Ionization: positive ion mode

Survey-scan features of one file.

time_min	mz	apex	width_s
0.70	412.926	9.4e1	4
0.71	110.000	8.1e2	3
0.71	640.887	4.4e2	4
0.71	182.963	4.3e2	3
0.71	638.886	3.6e2	4
0.71	641.881	3.4e2	3
0.71	639.888	3.3e2	3
0.71	112.007	3.2e2	5
0.71	129.040	3.2e2	4
0.71	254.945	2.3e2	4
0.71	243.021	2.3e2	4
0.71	213.918	2.2e2	4
0.71	669.843	2.2e2	4
0.71	224.993	2.0e2	5
0.71	128.022	1.9e2	5
0.71	384.931	1.8e2	4
0.71	184.964	1.6e2	4
0.71	151.039	1.3e2	5
0.71	170.070	1.1e2	4
0.71	202.974	1.1e2	4
0.71	414.891	1.1e2	3
0.71	525.910	9.5e1	3
0.71	527.893	9.1e1	4
0.71	299.904	8.9e1	5
0.71	612.891	7.8e1	4
0.71	613.887	7.4e1	3
0.71	255.947	7.3e1	4
0.72	111.010	3.4e2	3
0.72	200.976	2.9e2	4
0.72	671.837	2.4e2	4
0.72	140.964	2.3e2	5
0.72	225.990	2.2e2	4
0.72	183.966	1.7e2	4
0.72	385.921	1.1e2	5
0.72	415.885	1.1e2	4
0.72	526.905	1.0e2	3
0.72	201.979	1.0e2	4
0.72	270.950	9.3e1	5
0.72	524.912	8.6e1	4
0.72	255.944	7.5e1	4
0.72	450.904	6.8e1	4
0.72	273.977	6.4e1	4
0.73	114.989	1.3e2	4
0.73	410.931	1.2e2	4
0.73	127.028	9.6e1	4
0.73	112.970	8.0e1	5
0.73	411.927	8.0e1	4
0.73	231.928	7.1e1	5
0.73	214.918	7.0e1	4
0.76	320.868	8.9e2	2
0.76	322.870	3.9e2	2
0.78	542.734	4.6e2	3
0.78	458.774	4.0e2	3
0.78	526.762	3.1e2	3
0.78	544.735	2.6e2	2
0.78	190.915	1.4e2	3
0.78	374.816	1.0e2	2
0.79	290.848	2.2e3	3
0.79	208.888	4.1e2	3
0.79	716.615	2.2e2	3
0.79	616.678	2.2e2	2
0.79	464.734	2.1e2	2
0.79	718.615	2.0e2	2
0.79	634.651	1.9e2	3
0.79	460.775	1.7e2	4
0.79	294.852	1.1e2	5
0.80	206.884	1.4e3	3
0.80	122.925	1.0e3	3
0.80	292.851	7.6e2	3
0.80	632.657	2.6e2	3
0.80	124.926	2.0e2	3
0.80	548.693	2.0e2	2
0.80	550.691	1.2e2	3
0.80	958.504	9.1e1	4
0.80	622.643	1.4e2	3
0.81	208.976	5.8e2	2
0.82	175.122	2.2e2	2
0.83	185.036	5.1e2	2
0.83	171.019	2.6e2	2
0.83	222.032	2.1e2	2
0.84	174.897	2.0e2	6
0.84	446.761	1.4e2	2
0.84	105.111	1.1e2	3
0.84	305.142	9.5e1	3
0.84	296.072	8.8e1	2
0.85	130.049	4.5e2	4
0.85	147.077	2.6e2	4
0.85	258.114	1.8e2	3
0.85	148.059	6.0e2	3
0.85	215.022	2.6e2	4
0.85	102.056	1.4e2	3
0.85	149.065	6.8e1	4
0.86	219.029	3.1e2	5
0.86	104.071	1.9e2	2
0.87	203.057	9.4e1	3
0.87	127.044	7.4e1	3
0.89	455.118	1.2e3	2
0.90	138.054	4.3e2	2
0.90	293.064	9.5e2	2
0.91	783.216	1.3e2	4
0.91	247.048	1.2e2	10
0.92	325.115	3.6e2	2
0.92	490.182	2.5e2	3
0.92	127.039	2.1e2	4
0.92	145.052	1.4e2	3
0.92	489.195	1.2e2	3
0.92	161.097	1.1e2	4
0.92	514.126	8.8e1	3
0.92	545.137	8.7e1	3
0.92	441.105	6.7e1	3
0.93	543.135	6.7e2	3
0.93	263.018	5.8e2	9
0.93	365.109	5.3e2	4
0.93	116.072	2.7e2	3
0.93	276.124	2.5e2	4
0.93	349.078	1.8e2	2
0.93	503.213	1.4e2	3
0.93	261.041	1.3e2	4
0.93	161.094	1.0e2	3
0.93	163.063	9.9e1	4
0.93	136.064	7.4e1	2
0.93	673.180	7.2e1	2
0.93	146.095	7.1e1	3
0.93	152.061	6.8e1	3
0.93	112.052	6.4e1	2
0.94	381.070	3.3e3	7
0.94	382.081	1.0e3	5
0.94	383.083	7.9e2	4
0.94	723.200	4.9e2	3
0.94	1065.324	1.6e2	3
0.94	738.156	8.1e1	3
0.95	460.207	3.5e2	3
0.96	118.087	3.2e2	3
0.96	277.037	2.0e2	7
0.96	859.127	1.2e2	5
0.96	185.012	7.6e1	3
0.96	265.020	6.9e1	7
0.96	517.009	1.6e2	6
0.97	242.994	4.0e2	4
0.97	280.953	7.3e1	3
1.12	277.041	6.6e1	7
1.31	152.059	6.9e1	3
1.32	118.088	2.2e2	3
1.32	484.120	1.9e2	2
1.32	349.079	1.9e2	3
1.33	348.071	1.1e3	4
1.33	364.072	1.1e2	3
1.33	146.095	9.7e1	2
1.34	277.035	8.1e1	4
1.34	185.011	9.8e1	5
1.42	150.061	1.4e2	6
1.42	133.034	8.2e1	6
1.48	169.015	1.9e2	4
1.48	113.028	7.0e1	4
1.48	449.980	6.8e1	3
1.49	242.996	1.8e2	5
1.50	393.989	2.1e2	4
1.50	440.996	6.4e1	4
1.51	437.978	2.2e2	5
1.51	129.020	2.0e2	5
1.51	438.985	1.9e2	3
1.51	139.005	1.9e2	5
1.51	230.995	6.7e1	4
1.51	111.010	6.5e1	5
1.51	157.018	6.4e1	5
1.51	337.093	2.6e2	4
1.51	673.185	6.6e1	4
1.74	123.046	1.9e2	13
1.80	643.176	2.5e2	3
1.80	514.135	1.1e2	3
1.80	323.088	7.6e1	4
1.81	322.087	3.9e2	3
1.81	330.066	1.6e2	3
1.81	130.052	6.8e1	4
1.83	332.140	1.8e2	4
1.84	113.037	8.4e1	4
1.85	229.158	8.9e1	7
1.87	182.081	6.0e2	5
1.87	613.164	4.6e2	3
1.87	165.056	3.9e2	6
1.87	136.077	2.0e2	5
1.87	308.088	1.2e2	3
1.87	183.088	1.0e2	6
1.88	101.024	1.4e2	3
1.88	484.122	1.3e2	4
1.88	408.004	8.7e1	3
1.88	147.045	7.1e1	5
1.89	307.084	3.8e2	4
1.89	346.058	1.6e2	4
1.89	269.167	7.4e1	3
1.89	152.059	6.5e1	3
1.89	346.062	1.5e2	4
1.90	241.160	6.9e1	10
1.94	348.076	3.5e2	4
1.97	269.113	4.6e2	4
1.97	136.063	3.3e2	4
2.03	133.109	8.5e1	4
2.03	284.105	8.4e1	3
2.04	132.099	5.8e2	4
2.04	152.058	1.3e2	5
